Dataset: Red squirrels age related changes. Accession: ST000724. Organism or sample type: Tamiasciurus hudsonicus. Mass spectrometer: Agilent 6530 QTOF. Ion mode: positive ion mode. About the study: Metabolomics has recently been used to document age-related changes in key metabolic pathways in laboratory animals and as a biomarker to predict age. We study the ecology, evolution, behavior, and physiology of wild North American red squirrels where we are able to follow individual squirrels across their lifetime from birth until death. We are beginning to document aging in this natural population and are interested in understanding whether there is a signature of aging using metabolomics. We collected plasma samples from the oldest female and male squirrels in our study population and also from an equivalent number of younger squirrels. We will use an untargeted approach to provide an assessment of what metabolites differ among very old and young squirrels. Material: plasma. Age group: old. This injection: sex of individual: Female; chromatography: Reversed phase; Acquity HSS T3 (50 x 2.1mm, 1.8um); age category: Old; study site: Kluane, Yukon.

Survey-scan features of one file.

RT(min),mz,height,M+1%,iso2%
22.24,375.251,2.1e4,26,-
22.25,331.226,4.5e5,19,-
22.25,309.243,2.1e5,20,-
22.25,333.240,5.6e4,20,6
22.25,125.986,4.6e4,5,-
22.26,624.387,4.1e4,35,10
22.27,650.403,1.4e5,35,18
22.27,321.241,1.2e5,20,-
22.27,790.559,7.2e4,48,-
22.27,672.386,5.5e4,37,-
22.27,281.247,2.9e4,22,-
22.27,734.426,2.5e4,37,-
22.27,678.404,2.4e4,44,-
22.28,596.359,8.2e4,30,7
22.28,664.386,3.3e4,39,-
22.28,299.258,2.6e4,17,-
22.28,267.647,5.9e4,29,-
22.28,666.398,3.2e4,-,-
22.29,518.323,5.1e5,25,-
22.29,610.372,9.6e4,32,-
22.29,515.312,5.3e4,59,-
22.29,632.355,2.5e4,35,-
22.30,762.977,2.5e4,86,-
22.31,496.341,3.7e6,29,5
22.31,991.674,2.5e6,57,19
22.34,522.356,3.3e5,29,-
22.35,546.355,1.4e5,31,6
22.35,580.359,4.9e4,24,10
22.36,568.337,2.6e4,33,-
22.38,594.376,7.7e5,33,7
22.38,648.385,2.0e5,33,18
22.38,616.357,3.9e4,35,12
22.38,316.665,2.7e4,34,-
22.38,676.415,4.9e4,37,28
22.39,718.426,4.3e4,42,-
22.39,125.986,3.4e4,-,-
22.40,818.588,6.7e4,49,15
22.40,682.426,5.1e4,37,-
22.40,704.412,3.5e4,39,-
22.40,692.412,3.5e4,39,-
22.40,658.368,3.1e4,35,-
22.40,429.318,2.3e4,22,-
22.41,636.385,8.5e4,36,22
22.41,662.405,2.9e4,40,44
22.41,608.389,2.2e4,40,-
22.43,541.327,4.6e4,64,-
22.43,522.356,3.0e6,31,6
22.43,544.338,4.7e5,28,-
22.43,801.998,2.3e4,87,-
22.43,550.314,2.1e4,59,-
22.45,280.655,5.2e4,7,-
22.45,480.308,4.2e4,24,-
22.47,333.240,2.4e4,22,-
22.48,620.392,2.3e5,33,-
22.48,622.406,1.2e5,31,-
22.48,676.419,3.3e4,31,-
22.48,125.986,2.5e4,-,-
22.49,826.522,4.7e4,48,-
22.50,652.419,8.5e4,35,11
22.50,848.514,3.3e4,48,-
22.50,708.447,3.2e4,39,-
22.50,680.441,3.1e4,-,-
22.51,720.446,3.4e4,42,-
22.51,728.443,2.9e4,41,76
22.51,718.449,2.2e4,44,-
22.53,510.357,4.9e5,27,5
22.53,532.339,1.0e5,27,6
22.53,624.390,5.2e4,33,-
22.53,377.267,3.7e4,24,-
22.53,646.404,5.3e4,36,-
22.53,862.543,2.5e4,50,-
22.55,636.424,2.8e5,35,28
22.55,690.432,7.5e4,37,-
22.55,482.362,7.4e4,28,5
22.55,608.392,3.5e4,31,10
22.55,852.535,2.9e4,48,-
22.55,658.405,2.8e4,39,-
22.56,548.372,9.5e4,29,7
22.56,333.241,3.7e4,20,-
22.56,844.532,2.9e4,51,-
22.57,666.435,2.1e5,34,12
22.57,688.418,8.6e4,37,-
22.57,734.456,3.0e4,45,-
22.57,648.422,2.9e4,34,-
22.57,750.457,2.2e4,44,-
22.58,696.444,6.6e4,37,12
22.58,722.457,2.9e4,41,31
22.58,718.438,2.6e4,41,-
22.58,828.537,6.0e4,47,-
22.58,746.459,4.3e4,41,65
22.58,850.526,2.8e4,50,-
22.58,732.450,2.6e4,-,-
22.60,832.568,5.3e4,46,-
22.60,854.550,2.6e4,52,37
22.61,524.373,6.9e5,29,5
22.61,546.354,1.0e5,28,-
22.62,704.449,1.3e5,39,-
22.63,650.440,5.5e5,36,14
22.63,678.434,1.0e5,37,-
22.63,662.436,7.0e4,38,-
